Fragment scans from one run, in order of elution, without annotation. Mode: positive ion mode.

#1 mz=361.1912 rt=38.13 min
- 249.0670=21%
- 305.1293=80%
- 361.1918=100%

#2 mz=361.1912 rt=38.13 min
- 305.1485=100%

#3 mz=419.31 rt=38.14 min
- 95.0851=5%
- 109.1007=5%
- 121.1005=4%
- 123.1166=6%
- 149.0230=100%
- 149.0596=4%
- 250.0702=5%
- 305.1293=3%
- 306.1325=17%
- 307.1351=20%
- 346.3455=4%
- 362.1954=15%
- 363.1982=45%
- 401.3904=4%

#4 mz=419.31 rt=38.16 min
- 71.0833=9%
- 85.1051=21%
- 113.0885=11%
- 127.1105=63%
- 141.1074=13%
- 149.0359=13%
- 167.0060=3%
- 261.0791=18%
- 275.0882=100%
- 289.1242=22%
- 293.1707=16%
- 307.2086=5%
- 362.2413=17%
- 363.2126=42%
- 401.3873=16%
- 402.3474=4%

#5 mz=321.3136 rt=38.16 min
- 95.0851=8%
- 97.0644=2%
- 97.1007=11%
- 107.0851=1%
- 109.1009=7%
- 111.0801=2%
- 111.1165=8%
- 121.1008=4%
- 123.1166=6%
- 125.0959=2%
- 125.1321=2%
- 135.1167=5%
- 137.1323=3%
- 139.1114=1%
- 149.1322=4%
- 151.1479=2%
- 163.1479=3%
- 165.1633=1%
- 177.1636=1%
- 191.1793=1%
- 205.1950=1%
- 207.2104=1%
- 219.2098=1%
- 221.2261=1%
- 247.2410=1%
- 265.0620=1%
- 303.3041=19%
- 321.3143=100%

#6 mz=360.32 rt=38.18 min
- 249.0669=15%
- 305.1294=100%
- 360.3233=70%

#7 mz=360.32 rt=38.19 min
- 249.1209=4%
- 305.1575=100%

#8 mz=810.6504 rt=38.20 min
- 100.0382=4%
- 105.8548=4%
- 138.0332=4%
- 184.0729=100%
- 193.2365=4%
- 194.8656=4%
- 204.1322=4%
- 207.9971=21%
- 213.9477=4%
- 227.1986=6%
- 234.1327=3%
- 279.1864=4%
- 312.3253=30%
- 319.0182=4%
- 333.7215=4%
- 338.3391=11%
- 361.1926=8%
- 374.3882=4%
- 417.2535=10%
- 443.2718=7%
- 548.1661=4%
- 603.5316=6%
- 625.5206=11%
- 626.5211=5%
- 655.9718=4%
- 661.6400=4%
- 719.4458=5%
- 787.2634=4%

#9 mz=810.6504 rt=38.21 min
- 417.2675=12%
- 473.2643=100%
- 499.3441=14%
- 625.5296=8%

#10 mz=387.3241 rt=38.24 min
- 173.0844=7%
- 201.1063=100%
- 219.1076=8%
- 331.1641=9%
- 369.2694=13%
- 370.4197=23%

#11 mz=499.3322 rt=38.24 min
- 387.2072=14%
- 443.2699=100%
- 499.3321=15%

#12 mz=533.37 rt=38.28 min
- 375.4281=4%
- 417.4533=4%
- 419.4260=3%
- 421.4728=3%
- 431.5146=6%
- 457.3893=4%
- 459.4942=13%
- 473.4908=95%
- 474.4048=53%
- 475.5340=28%
- 477.4019=15%
- 487.5608=3%
- 488.5049=4%
- 497.5617=5%
- 501.5569=4%
- 514.4161=5%
- 515.5496=100%
- 516.5685=15%
- 524.8907=5%

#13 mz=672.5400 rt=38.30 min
- 475.3988=36%
- 476.4538=9%
- 500.4536=4%
- 501.4172=6%
- 560.4088=100%
- 561.3994=8%
- 612.5428=22%
- 613.6234=5%
- 654.6940=5%
- 657.6302=3%

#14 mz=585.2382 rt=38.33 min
- 211.1799=22%
- 340.0118=11%
- 529.5010=4%
- 566.5482=4%
- 568.1869=100%

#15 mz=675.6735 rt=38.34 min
- 90.9665=5%
- 97.0869=7%
- 110.0844=4%
- 121.0946=4%
- 184.0731=100%
- 185.0764=26%
- 186.0779=11%
- 254.1094=5%
- 275.1838=5%
- 353.6810=4%
- 396.4811=6%
- 475.3418=5%
- 528.7974=4%
- 545.2831=6%
- 563.2925=8%
- 563.4092=8%
- 619.3585=9%
- 635.1729=5%

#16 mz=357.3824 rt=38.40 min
- 98.0192=22%
- 112.9657=22%
- 114.0592=24%
- 130.8872=21%
- 140.0763=20%
- 156.1754=29%
- 177.7936=20%
- 184.2055=70%
- 185.2091=27%
- 203.8513=20%
- 212.2365=68%
- 213.2399=37%
- 238.2994=22%
- 240.2662=40%
- 241.2730=23%
- 287.0069=57%
- 300.3323=19%
- 301.3270=100%
- 311.3500=31%
- 326.1716=19%
- 327.3452=32%
- 338.1785=22%
- 339.3463=60%

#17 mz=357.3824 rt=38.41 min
- 161.1507=4%
- 163.1673=4%
- 185.2329=8%
- 189.2087=7%
- 213.2543=5%
- 224.9990=8%
- 226.7623=3%
- 231.1826=9%
- 241.1927=4%
- 245.2766=5%
- 283.1559=14%
- 287.2244=13%
- 301.3589=41%
- 302.2713=4%
- 310.3104=3%
- 312.3345=73%
- 329.3614=12%
- 339.3878=100%
- 340.3880=9%
- 341.2207=7%

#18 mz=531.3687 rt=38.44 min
- 122.9589=5%
- 227.1938=5%
- 255.2507=26%
- 264.3108=8%
- 269.1723=6%
- 313.2773=8%
- 363.1894=8%
- 387.3406=5%
- 388.4124=7%
- 403.3447=5%
- 405.4073=14%
- 407.4420=5%
- 419.4454=8%
- 431.5028=7%
- 455.5582=9%
- 460.2953=10%
- 473.5254=25%
- 474.2939=5%
- 475.4411=57%
- 485.4708=11%
- 486.5512=8%
- 487.8167=12%
- 489.5315=7%
- 496.4921=10%
- 513.3491=100%
- 514.2153=11%
- 514.8298=8%
- 515.7139=8%

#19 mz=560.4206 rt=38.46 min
- 123.1470=3%
- 138.1188=4%
- 271.2004=4%
- 281.2192=4%
- 302.3779=3%
- 389.3334=3%
- 405.3027=5%
- 415.3180=8%
- 420.2890=6%
- 446.4609=7%
- 447.4661=6%
- 472.7355=11%
- 473.3734=100%
- 476.3682=9%
- 497.5084=4%
- 501.2703=14%
- 502.5480=3%
- 503.7144=9%
- 504.4233=15%
- 513.3218=4%
- 515.4255=19%
- 524.6090=8%
- 541.6143=8%
- 542.6241=57%
- 543.3173=15%
- 544.5775=5%
- 551.9119=3%

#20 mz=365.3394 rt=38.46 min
- 95.0850=56%
- 97.1007=35%
- 109.1008=87%
- 111.1164=29%
- 113.0593=71%
- 121.1010=18%
- 123.0802=28%
- 123.1165=91%
- 127.0750=31%
- 137.0958=32%
- 137.1322=82%
- 141.0905=22%
- 151.1114=26%
- 151.1477=61%
- 155.1064=36%
- 165.1269=24%
- 165.1634=31%
- 169.1220=20%
- 179.1430=25%
- 179.1793=24%
- 183.1376=18%
- 193.1583=20%
- 193.1946=18%
- 197.1533=19%
- 221.1892=17%
- 319.3353=19%
- 347.3304=40%
- 365.3382=100%

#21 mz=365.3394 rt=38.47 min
- 109.1116=8%
- 111.1084=5%
- 123.1125=9%
- 137.1147=9%
- 141.1380=5%
- 151.1973=8%
- 155.1929=7%
- 169.1742=7%
- 179.1634=9%
- 183.1268=9%
- 193.1277=8%
- 197.1526=15%
- 207.2119=9%
- 211.1582=15%
- 225.2492=15%
- 235.2827=5%
- 239.2942=19%
- 249.2544=9%
- 253.2099=18%
- 263.2938=8%
- 267.2306=18%
- 281.2108=28%
- 291.3394=11%
- 295.3181=15%
- 309.2344=16%
- 319.3446=25%
- 329.3608=10%
- 347.3376=100%

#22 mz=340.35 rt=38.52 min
- 303.3707=3%
- 305.3613=43%
- 322.3481=9%
- 323.3463=100%

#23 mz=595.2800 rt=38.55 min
- 239.1772=24%
- 321.9600=25%
- 539.2814=12%
- 576.5920=7%
- 578.0897=100%

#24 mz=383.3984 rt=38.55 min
- 298.3097=6%
- 323.3301=100%
- 338.3781=4%
- 366.3720=14%

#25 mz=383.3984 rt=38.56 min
- 146.0800=5%
- 323.3369=100%
- 338.4011=5%
- 366.3741=54%
- 367.3516=11%

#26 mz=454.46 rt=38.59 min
- 391.3857=4%
- 394.4019=7%
- 399.3370=3%
- 409.4708=5%
- 419.3707=4%
- 422.4994=4%
- 437.4118=100%

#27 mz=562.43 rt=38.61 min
- 329.1149=18%
- 389.4154=4%
- 391.4327=5%
- 406.4275=6%
- 407.2043=6%
- 432.4961=5%
- 447.7472=4%
- 467.1296=48%
- 467.9024=3%
- 474.7018=9%
- 475.4999=8%
- 476.4513=6%
- 484.2889=4%
- 502.5750=10%
- 503.5346=5%
- 504.5354=9%
- 505.5260=10%
- 506.4118=9%
- 507.3880=9%
- 517.0909=11%
- 526.5423=6%
- 527.4614=7%
- 530.5432=7%
- 535.3875=5%
- 543.5817=8%
- 544.5438=100%
- 545.5988=24%
- 546.6933=4%

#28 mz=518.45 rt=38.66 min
- 363.3532=5%
- 406.3667=45%
- 407.4129=4%
- 473.3373=100%
- 500.4726=5%
- 501.5305=9%

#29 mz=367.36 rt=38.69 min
- 97.0824=5%
- 109.0979=5%
- 111.1335=7%
- 123.1598=5%
- 125.0506=6%
- 139.0983=4%
- 149.1489=6%
- 163.1871=5%
- 165.1902=5%
- 171.2143=4%
- 177.1888=4%
- 185.2353=4%
- 191.1715=6%
- 199.1809=6%
- 207.1398=5%
- 213.2232=7%
- 225.2607=4%
- 227.2561=5%
- 255.3038=9%
- 269.2488=7%
- 283.1416=13%
- 297.2812=8%
- 307.3234=6%
- 311.3573=16%
- 321.2484=4%
- 331.3509=25%
- 349.3218=100%
- 350.2823=9%

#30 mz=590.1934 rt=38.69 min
- 95.0846=33%
- 104.1064=70%
- 133.0861=28%
- 143.1481=28%
- 166.1602=28%
- 240.0972=34%
- 248.8069=21%
- 291.2320=27%
- 312.8719=19%
- 489.4142=18%
- 531.4746=54%
- 590.1952=100%

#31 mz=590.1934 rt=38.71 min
- 308.2733=5%
- 340.4005=5%
- 377.4160=8%
- 394.4051=7%
- 449.3448=5%
- 450.4917=4%
- 459.4878=5%
- 477.4404=6%
- 478.5640=8%
- 490.5389=8%
- 493.4886=5%
- 505.4509=6%
- 526.9509=5%
- 529.6213=9%
- 530.5956=17%
- 531.5515=14%
- 532.5803=19%
- 533.3364=4%
- 534.4144=4%
- 544.4589=8%
- 545.4943=27%
- 553.5737=5%
- 554.4710=13%
- 555.4107=7%
- 571.6895=42%
- 572.5485=100%
- 573.4415=86%
- 574.5586=11%

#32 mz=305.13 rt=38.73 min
- 136.1444=3%
- 150.1979=4%
- 177.2004=5%
- 207.2554=4%
- 221.2322=4%
- 247.2957=5%
- 249.0509=100%
- 249.9839=10%
- 259.2262=8%
- 296.1920=4%

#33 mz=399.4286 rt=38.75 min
- 129.0580=4%
- 175.1596=4%
- 189.1143=7%
- 199.0773=20%
- 203.1889=4%
- 217.1757=5%
- 231.1919=23%
- 233.2291=4%
- 255.2939=17%
- 267.2090=4%
- 269.2220=3%
- 273.1812=36%
- 299.1472=100%
- 300.1592=7%
- 328.4018=6%
- 341.2832=5%
- 343.2066=10%
- 344.1415=4%
- 352.3718=39%
- 353.4361=17%
- 355.3896=7%
- 357.3723=4%
- 363.3812=4%
- 369.4315=21%
- 381.3325=91%
- 382.4066=21%

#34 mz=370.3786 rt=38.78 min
- 284.3301=10%
- 310.3092=7%
- 314.1867=39%
- 324.3246=7%
- 325.3281=14%
- 326.3411=4%
- 340.3570=6%
- 352.3564=100%
- 355.2245=3%

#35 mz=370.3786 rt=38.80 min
- 296.2660=3%
- 310.3358=8%
- 314.1844=23%
- 315.1835=4%
- 325.3240=5%
- 342.3471=7%
- 352.3347=100%
- 353.3394=11%
- 355.1367=7%

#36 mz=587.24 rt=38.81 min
- 211.2704=9%
- 213.1845=4%
- 342.1547=6%
- 529.5825=5%
- 531.4141=4%
- 568.5728=9%
- 570.0027=100%

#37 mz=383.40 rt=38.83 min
- 153.1954=3%
- 155.2001=8%
- 170.1581=4%
- 193.2263=3%
- 247.2868=4%
- 257.1985=9%
- 263.2660=7%
- 271.2430=5%
- 295.2994=4%
- 298.3738=5%
- 309.3297=19%
- 311.3813=15%
- 323.3229=24%
- 325.3722=9%
- 327.3045=15%
- 328.2069=5%
- 337.3337=8%
- 353.4158=7%
- 355.4360=46%
- 365.3596=100%

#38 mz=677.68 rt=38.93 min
- 133.0849=8%
- 184.0728=100%
- 185.0776=13%
- 202.8830=5%
- 224.7876=8%
- 395.2675=78%
- 460.1891=6%
- 487.9866=7%
- 533.0079=6%
- 549.1266=6%
- 639.5987=6%
- 669.2475=7%

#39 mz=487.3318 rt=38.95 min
- 319.1450=26%
- 375.2071=100%
- 431.2695=13%

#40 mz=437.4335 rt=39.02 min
- 95.0898=42%
- 97.1129=32%
- 109.1085=80%
- 111.0873=49%
- 123.1070=69%
- 125.1100=51%
- 127.0919=13%
- 137.1398=54%
- 138.1402=20%
- 139.1281=28%
- 151.1509=100%
- 153.1292=27%
- 165.1646=59%
- 179.1980=36%
- 191.1946=27%
- 193.1930=76%
- 207.2192=24%
- 221.2369=12%
- 233.1896=21%
- 235.2024=19%
- 275.2483=21%
- 277.3413=15%
- 375.4149=13%
- 381.2407=23%
- 392.2853=16%
- 393.3941=23%
- 401.4447=73%
- 419.4104=87%

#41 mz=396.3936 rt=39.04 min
- 111.1261=4%
- 123.1496=4%
- 125.0886=4%
- 130.0960=15%
- 319.7847=3%
- 323.2515=38%
- 324.2159=7%
- 338.4063=5%
- 341.2655=5%
- 350.3443=10%
- 351.3485=5%
- 354.3398=22%
- 360.3161=14%
- 364.3500=5%
- 366.3990=5%
- 368.3634=17%
- 378.3344=100%
- 379.3344=18%

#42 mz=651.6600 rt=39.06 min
- 483.1912=11%
- 539.2537=100%
- 595.3166=46%

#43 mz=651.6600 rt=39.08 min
- 312.3484=13%
- 313.3511=22%
- 314.3419=9%
- 539.3344=9%
- 595.3705=100%
- 596.3618=29%
- 633.6021=4%

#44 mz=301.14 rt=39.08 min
- 98.9513=1%
- 119.0863=1%
- 119.8860=1%
- 122.0769=1%
- 135.0810=1%
- 160.8319=1%
- 198.1803=1%
- 240.2318=4%
- 245.0791=2%
- 278.3270=1%
- 282.3157=4%
- 283.3185=2%
- 301.1403=100%

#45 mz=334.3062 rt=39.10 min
- 111.1357=1%
- 148.1146=1%
- 152.9263=1%
- 155.1688=1%
- 170.8247=1%
- 224.7940=1%
- 278.0924=5%
- 334.3075=100%

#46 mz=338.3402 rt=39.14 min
- 198.2083=3%
- 226.2412=4%
- 240.2793=5%
- 254.2948=6%
- 268.2484=5%
- 282.2812=4%
- 303.3258=47%
- 321.3381=100%

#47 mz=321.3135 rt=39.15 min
- 95.0850=9%
- 97.0644=1%
- 97.1007=11%
- 107.0851=1%
- 109.1008=8%
- 111.0801=2%
- 111.1164=8%
- 113.0954=1%
- 121.1009=4%
- 123.1165=6%
- 125.0953=1%
- 125.1322=2%
- 135.1165=5%
- 137.1323=3%
- 139.1114=1%
- 149.1320=4%
- 151.1478=2%
- 163.1476=2%
- 165.1633=1%
- 177.1637=1%
- 191.1790=1%
- 205.1949=1%
- 219.2099=1%
- 233.2257=1%
- 247.2415=1%
- 265.0620=3%
- 303.3040=19%
- 321.3142=100%

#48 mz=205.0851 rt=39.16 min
- 94.0654=35%
- 121.1009=75%
- 123.1167=39%
- 135.1167=100%
- 140.1463=34%
- 149.1322=94%
- 162.1361=36%
- 163.1521=35%
- 177.0534=30%
- 205.0871=83%

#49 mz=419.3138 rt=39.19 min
- 85.1107=25%
- 127.1130=70%
- 149.0249=20%
- 181.1889=5%
- 261.1632=13%
- 273.8496=4%
- 275.1169=100%
- 279.2244=3%
- 289.1475=10%
- 293.1529=33%
- 307.1756=5%
- 346.3818=9%
- 361.3396=5%
- 362.3598=3%
- 363.3549=7%
- 374.3871=3%
- 401.4003=35%
- 402.4016=14%

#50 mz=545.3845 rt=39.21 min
- 377.3242=3%
- 432.4159=5%
- 433.2682=9%
- 457.4757=3%
- 471.4530=8%
- 482.5474=3%
- 485.5032=4%
- 487.6504=7%
- 488.3739=23%
- 489.3103=100%
- 499.4345=7%
- 500.3454=79%
- 509.5193=5%
- 527.4187=53%
- 528.3979=8%

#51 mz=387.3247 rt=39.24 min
- 173.1852=9%
- 201.1388=100%
- 219.1125=8%
- 331.1251=8%
- 369.3173=4%
- 370.3199=7%

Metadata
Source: Homo sapiens
Instrument: LTQ Orbitrap Velos
Preparation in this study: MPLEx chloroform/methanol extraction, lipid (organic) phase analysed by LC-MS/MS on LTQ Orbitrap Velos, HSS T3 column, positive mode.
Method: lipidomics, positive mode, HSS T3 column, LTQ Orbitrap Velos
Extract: MPLEx chloroform phase (lipids)
Time: 48 h
Treatment: mock infection
Material: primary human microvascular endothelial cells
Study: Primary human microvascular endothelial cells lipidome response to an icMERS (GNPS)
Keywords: omics, lipidomics, MERS-CoV
